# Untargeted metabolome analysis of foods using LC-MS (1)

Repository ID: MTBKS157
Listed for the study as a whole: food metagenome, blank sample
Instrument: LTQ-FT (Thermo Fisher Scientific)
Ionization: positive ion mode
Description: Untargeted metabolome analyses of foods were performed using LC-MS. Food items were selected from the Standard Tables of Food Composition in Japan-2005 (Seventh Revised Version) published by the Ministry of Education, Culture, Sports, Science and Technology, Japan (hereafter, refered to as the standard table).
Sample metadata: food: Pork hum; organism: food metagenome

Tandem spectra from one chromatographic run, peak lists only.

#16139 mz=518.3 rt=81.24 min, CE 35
m/e | relative abundance
----- | -----
184.0 | 0.180
266.5 | 0.049
442.3 | 0.042
500.3 | 0.410
501.4 | 1.000

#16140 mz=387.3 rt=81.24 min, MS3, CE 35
m/e | relative abundance
----- | -----
119.1 | 0.523
123.1 | 0.455
133.1 | 0.538
135.1 | 0.497
145.1 | 0.676
157.0 | 1.000
159.1 | 0.616
171.2 | 0.566
185.1 | 0.530
211.0 | 0.428

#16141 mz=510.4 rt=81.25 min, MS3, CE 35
m/e | relative abundance
----- | -----
203.3 | 0.194
220.4 | 0.263
295.3 | 0.162
313.5 | 0.215
327.2 | 0.101
385.2 | 0.101
436.6 | 0.129
446.1 | 0.122
467.4 | 1.000
492.0 | 0.890

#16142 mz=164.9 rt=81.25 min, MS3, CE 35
m/e | relative abundance
----- | -----
86.8 | 0.040
128.9 | 0.250
146.9 | 1.000

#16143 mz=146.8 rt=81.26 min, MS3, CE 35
m/e | relative abundance
----- | -----
68.9 | 1.000
110.8 | 0.541
124.2 | 0.202
129.1 | 0.093
134.5 | 0.107

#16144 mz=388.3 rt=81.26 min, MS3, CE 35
m/e | relative abundance
----- | -----
134.9 | 1.000
148.2 | 0.666
157.1 | 0.596
172.8 | 0.595
198.3 | 0.998
203.3 | 0.503
211.0 | 0.683
213.5 | 0.534
227.2 | 0.467
299.1 | 0.727

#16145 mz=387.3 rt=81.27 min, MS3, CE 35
m/e | relative abundance
----- | -----
121.0 | 0.304
133.0 | 0.297
141.0 | 0.231
149.2 | 1.000
175.0 | 0.511
185.2 | 0.407
201.2 | 0.333
203.3 | 0.246
217.2 | 0.307
225.3 | 0.412

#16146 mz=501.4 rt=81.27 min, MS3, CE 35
m/e | relative abundance
----- | -----
181.2 | 0.306
181.9 | 0.554
249.8 | 0.069
262.2 | 0.194
441.2 | 0.189
442.3 | 1.000

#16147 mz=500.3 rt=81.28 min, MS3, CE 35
m/e | relative abundance
----- | -----
140.9 | 0.261
181.0 | 1.000
198.9 | 0.106
203.4 | 0.096
243.4 | 0.807
261.4 | 0.353
441.4 | 0.856
442.2 | 0.147

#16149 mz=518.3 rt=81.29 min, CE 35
m/e | relative abundance
----- | -----
184.1 | 0.068
500.4 | 1.000

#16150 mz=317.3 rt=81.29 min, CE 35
m/e | relative abundance
----- | -----
225.1 | 0.067
259.2 | 0.049
281.2 | 0.513
284.3 | 0.051
299.0 | 1.000

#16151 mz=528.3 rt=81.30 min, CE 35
m/e | relative abundance
----- | -----
387.3 | 0.862
388.4 | 1.000
510.3 | 0.075
511.3 | 0.055
